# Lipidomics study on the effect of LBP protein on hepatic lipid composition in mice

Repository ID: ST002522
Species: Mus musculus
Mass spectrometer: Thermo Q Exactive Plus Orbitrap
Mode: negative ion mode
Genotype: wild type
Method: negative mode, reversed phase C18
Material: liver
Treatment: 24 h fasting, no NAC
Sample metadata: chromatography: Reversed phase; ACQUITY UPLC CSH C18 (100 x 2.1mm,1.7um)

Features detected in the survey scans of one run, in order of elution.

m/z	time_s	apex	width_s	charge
214.7829	1218	5.8e4	38	-
293.0423	1218	5.6e4	192	-
554.8404	1219	6.9e4	41	1
282.9176	1219	6.6e4	34	-
280.9167	1219	5.4e4	30	-
314.9073	1221	6.1e4	14	-
425.8653	1222	7.4e4	42	-
367.9064	1224	5.6e5	30	1
204.9399	1224	2.1e5	68	-
294.9501	1224	1.4e5	11	-
493.8527	1224	7.2e4	13	1
276.0521	1224	6.8e4	38	-
435.8939	1225	2.4e5	27	1
201.9403	1225	1.3e5	35	-
203.9404	1225	7.9e4	54	-
202.9392	1226	1.5e5	31	-
206.9420	1226	8.4e4	69	-
222.8777	1228	6.7e4	107	-
503.8814	1229	2.0e5	23	1
387.1145	1229	1.2e5	17	1
306.9190	1229	7.9e4	27	-
238.9316	1229	7.2e4	25	-
374.9064	1229	6.3e4	24	-
200.9396	1229	6.2e4	35	-
236.9300	1229	5.7e4	21	-
571.8693	1231	1.2e5	22	-
707.8440	1231	8.0e4	27	-
1126.3744	1231	7.8e4	17	1
639.8570	1232	9.2e4	25	1
1122.3787	1232	7.8e4	15	1
646.8571	1232	7.0e4	25	-
510.8813	1234	9.0e4	25	-
442.8939	1234	8.2e4	23	-
714.8442	1234	6.4e4	21	-
334.9725	1234	6.1e4	10	-
578.8697	1235	9.3e4	23	-
775.8320	1235	5.4e4	24	-
810.5298	1238	1.0e5	32	-
400.9090	1238	7.3e4	37	-
316.9477	1239	8.8e5	20	1
452.9228	1239	7.8e5	21	1
520.9101	1239	7.6e5	21	1
248.9607	1239	7.4e5	21	1
588.8983	1239	7.1e5	21	1
384.9353	1239	7.0e5	21	1
656.8858	1239	4.9e5	18	1
724.8730	1241	3.9e5	18	-
860.8482	1241	1.9e5	17	1
412.8521	1241	9.0e4	38	-
996.8248	1241	7.2e4	17	-
792.8608	1242	3.0e5	18	-
928.8366	1242	1.2e5	17	-
394.8907	1242	8.8e4	10	-
363.8758	1242	7.7e4	27	-
332.9218	1242	5.8e4	25	-
396.8909	1242	5.4e4	55	-
536.8841	1243	1.8e5	31	-
876.8221	1243	8.7e4	20	1
944.8100	1243	5.6e4	20	-
766.5400	1245	5.0e5	6	1
762.5079	1245	2.7e5	6	-
834.5293	1245	1.2e5	18	1
742.5396	1245	8.6e4	7	-
870.5478	1245	5.8e4	6	-
604.8725	1248	1.9e5	30	-
672.8596	1248	1.5e5	28	-
740.8471	1248	1.4e5	27	-
468.8966	1248	1.4e5	34	-
808.8348	1248	1.1e5	20	-
206.9722	1250	3.5e5	8	-
247.9826	1250	1.3e5	9	-
233.9300	1250	1.2e5	7	-
439.8885	1250	8.4e4	9	-
371.9007	1250	7.7e4	7	-
802.5611	1252	8.2e5	7	1
766.5398	1252	5.4e5	7	1
850.5610	1252	4.8e5	17	1
826.5613	1252	4.1e5	7	1
804.5754	1252	3.4e5	17	1
762.5084	1252	3.2e5	7	1
692.6203	1252	3.1e5	9	1
830.5924	1252	3.1e5	17	1
854.5924	1252	2.1e5	17	1
790.5399	1252	1.8e5	7	1
694.6352	1252	1.4e5	17	1
885.5506	1252	1.4e5	17	1
857.6754	1252	1.1e5	7	1
738.5089	1252	9.7e4	7	-
878.5921	1252	9.2e4	17	1
742.5397	1252	9.1e4	7	-
831.6601	1252	7.9e4	7	-
859.6900	1252	6.0e4	6	1
870.5481	1252	5.7e4	7	-
666.6048	1253	1.3e5	10	1
582.5110	1253	8.0e4	7	1
778.5608	1253	6.8e4	11	-
690.6046	1253	6.4e4	9	1
362.9408	1255	1.1e5	47	-
650.8682	1256	6.5e4	40	-
718.8555	1258	5.6e4	35	-
225.8969	1259	1.7e5	4	-
540.3307	1260	7.3e4	27	1
226.9658	1268	6.6e4	60	-
215.0139	1366	7.6e4	11	-
